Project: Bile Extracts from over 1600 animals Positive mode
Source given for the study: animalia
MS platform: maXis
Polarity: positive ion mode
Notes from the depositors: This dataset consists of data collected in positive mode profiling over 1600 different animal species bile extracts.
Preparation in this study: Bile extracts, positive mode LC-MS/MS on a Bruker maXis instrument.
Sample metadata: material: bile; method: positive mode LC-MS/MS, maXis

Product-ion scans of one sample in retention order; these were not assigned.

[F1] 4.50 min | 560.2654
Vs (>50%): 560.262
M (5-20%): 184.076 496.198 524.238 558.229
W (<5%): 119.082 126.029 204.055 213.154 229.193 298.083 331.081 347.253 373.207 462.265 520.257 525.224 542.250

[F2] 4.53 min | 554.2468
Vs (>50%): 184.072
S (20-50%): 554.246
M (5-20%): 104.107 185.082 536.241
W (<5%): 258.113 452.250 518.217 552.248 552.318

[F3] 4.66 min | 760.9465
Vs (>50%): 464.281 522.284
S (20-50%): 465.284 486.263 504.275
M (5-20%): 184.072 339.261 462.259 466.283 482.291 487.266 505.278 523.291 524.289
W (<5%): 148.003 463.271 483.298 500.304

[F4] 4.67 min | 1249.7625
Vs (>50%): 464.283 482.291 999.603
S (20-50%): 465.288 483.300 500.298 501.297 1000.611
M (5-20%): 466.281 484.292 1001.591 1002.600
W (<5%): 498.294 502.284 502.316 981.573 999.401 1001.514

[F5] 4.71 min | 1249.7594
Vs (>50%): 500.302
S (20-50%): 464.280 482.291 501.306 999.609 1000.605
M (5-20%): 465.283 466.284 483.294 502.305 1001.608
W (<5%): 484.296 1002.607

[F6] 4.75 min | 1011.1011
Vs (>50%): 464.282 500.303 522.284
S (20-50%): 465.284 482.292 501.306 523.288
M (5-20%): 462.267 466.284 480.278 483.296 484.294 498.287 502.301 504.276 524.291 999.605 1000.605

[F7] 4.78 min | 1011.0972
Vs (>50%): 464.281 482.292 500.304 522.286
S (20-50%): 465.282 501.305 523.289
M (5-20%): 462.266 464.186 466.284 480.278 483.296 498.290 502.302 504.277 524.286 999.601 1000.610

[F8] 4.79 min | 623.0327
Vs (>50%): 540.007 623.033
S (20-50%): 393.970 455.988 475.994 477.990 558.018
M (5-20%): 269.935 289.943 331.952 351.959 353.951 395.966 413.977 415.972 457.984 541.011
W (<5%): 478.987

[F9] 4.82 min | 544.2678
Vs (>50%): 544.267
M (5-20%): 184.076 526.260
W (<5%): 104.105 124.078 147.998 177.039 185.074 239.175 242.010 260.919 339.259 357.140 524.230 526.224 538.241 538.270 542.252

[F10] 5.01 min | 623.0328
Vs (>50%): 540.006 623.034
S (20-50%): 393.968 455.987 475.994 477.989 558.021
M (5-20%): 253.194 271.202 289.928 289.943 331.949 351.961 373.961 413.981 415.969 457.983 541.008

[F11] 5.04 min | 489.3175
Vs (>50%): 489.318
M (5-20%): 184.071
W (<5%): 95.090 98.988 119.085 121.080 137.092 139.070 149.135 207.091 210.110 235.070 255.183 265.143 352.294 387.192 487.277 487.308

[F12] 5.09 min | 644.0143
Vs (>50%): 395.288 471.308
S (20-50%): 184.074 396.297 413.303
M (5-20%): 135.121 159.119 214.167 251.185 377.295 414.313 453.293 471.192 472.286 472.314 554.234 642.325 644.022

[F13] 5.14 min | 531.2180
Vs (>50%): 184.073
S (20-50%): 140.070 309.181 355.184 531.220
M (5-20%): 104.105 125.000 168.083 227.172 258.105 337.242 353.207 353.300 356.178 462.265 485.216
W (<5%): 161.136 295.207

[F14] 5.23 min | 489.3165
Vs (>50%): 427.319 471.306 489.317
S (20-50%): 184.073 428.318 472.310
M (5-20%): 415.311 427.249 443.319 444.312 445.322 446.327 471.217
W (<5%): 237.128 413.304 429.328 445.272 473.297

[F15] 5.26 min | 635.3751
Vs (>50%): 184.072 459.339
S (20-50%): 460.339
M (5-20%): 151.112 175.033 189.171 227.167 229.116 287.204 312.265 457.322 459.221 460.273 461.334 461.359 477.346 568.456 633.375

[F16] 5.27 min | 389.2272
Vs (>50%): 389.228
S (20-50%): 149.024 387.216
M (5-20%): 184.075 357.197
W (<5%): 131.085 147.118 150.021 161.140 167.033 211.150 213.127 227.134 230.143 327.191 355.259 369.276 387.042

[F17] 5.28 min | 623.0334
Vs (>50%): 540.006 623.032
S (20-50%): 475.994 477.990 558.015
M (5-20%): 184.074 287.945 289.944 329.958 331.954 351.961 393.972 413.974 415.972 455.987 457.979 541.010 559.017

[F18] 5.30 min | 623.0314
Vs (>50%): 540.005 623.031
S (20-50%): 393.970 455.985 475.994 477.991 558.018
M (5-20%): 184.073 289.943 331.955 351.953 352.942 353.953 413.973 415.968 457.985 541.006 559.023

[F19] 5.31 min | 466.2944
Vs (>50%): 184.073
S (20-50%): 126.020 159.120 189.162 208.064 323.272 466.292
M (5-20%): 135.119 161.131 169.076 177.125 187.150 199.146 201.161 203.178 213.161 231.177 341.280

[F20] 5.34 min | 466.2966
Vs (>50%): 126.024 184.072
S (20-50%): 135.115 149.131 177.124 208.062 323.268 341.286 466.300
M (5-20%): 107.088 123.122 124.999 147.119 159.117 161.131 187.147 213.157 217.191

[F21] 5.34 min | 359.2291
Vs (>50%): 233.091 285.193 359.230
S (20-50%): 173.070
M (5-20%): 146.059 160.063 186.071 233.036 234.092 258.181 286.199 299.203 327.204
W (<5%): 174.069 184.076 187.090 201.093 285.106

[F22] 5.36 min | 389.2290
Vs (>50%): 389.228
S (20-50%): 149.024 387.212
M (5-20%): 184.073
W (<5%): 109.097 141.014 143.126 146.100 147.113 199.144 201.142 213.166 215.183 229.159 261.157 282.108 341.201 371.205

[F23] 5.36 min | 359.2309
Vs (>50%): 285.190
S (20-50%): 173.071 233.091 286.193 359.231
M (5-20%): 135.114 146.060 147.047 160.065 174.086 184.073 193.117 201.108 233.053 234.099 259.170 279.208 357.203

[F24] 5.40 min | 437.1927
Vs (>50%): 437.191
S (20-50%): 184.076
M (5-20%): 140.069 303.123
W (<5%): 121.110 125.001 158.129 161.935 183.088 185.084 203.147 207.091 212.149 261.173 265.196 305.145

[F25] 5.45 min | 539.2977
Vs (>50%): 184.073 459.344
S (20-50%): 441.327
M (5-20%): 125.000 148.002 185.075 335.260 359.237 413.264 442.340 460.346 481.234 484.255
W (<5%): 146.980 207.105 336.268 477.349 502.251

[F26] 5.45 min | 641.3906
Vs (>50%): 184.074 411.325
S (20-50%): 412.329 429.340
M (5-20%): 135.117 165.089 185.079 201.169 213.168 230.965 250.164 255.210 301.212 348.224 396.292 412.286 430.288 555.251

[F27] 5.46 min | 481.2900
Vs (>50%): 184.074
M (5-20%): 125.000 126.026 147.117 149.130 159.116 161.130 173.118 187.154 199.147 201.159 227.182 255.206 269.229 365.318 383.318 427.315 463.284

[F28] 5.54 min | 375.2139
Vs (>50%): 313.212 331.223 375.213
S (20-50%): 184.073
M (5-20%): 184.043 273.184 314.214 332.228 357.209 373.213
W (<5%): 125.002 163.142 185.072 219.107 221.112 315.189

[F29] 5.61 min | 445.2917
Vs (>50%): 445.291
M (5-20%): 184.075
W (<5%): 109.103 117.074 125.002 131.084 145.101 185.076 194.127 197.120 203.082 231.106 266.119 318.142 409.312 411.282 427.316 443.283

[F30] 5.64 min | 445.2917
Vs (>50%): 184.073 445.289
M (5-20%): 125.000 133.098 137.045 157.105 173.101 175.104 216.053
W (<5%): 159.108 175.158 177.092 185.077 195.070 300.248 409.318 411.311 443.275
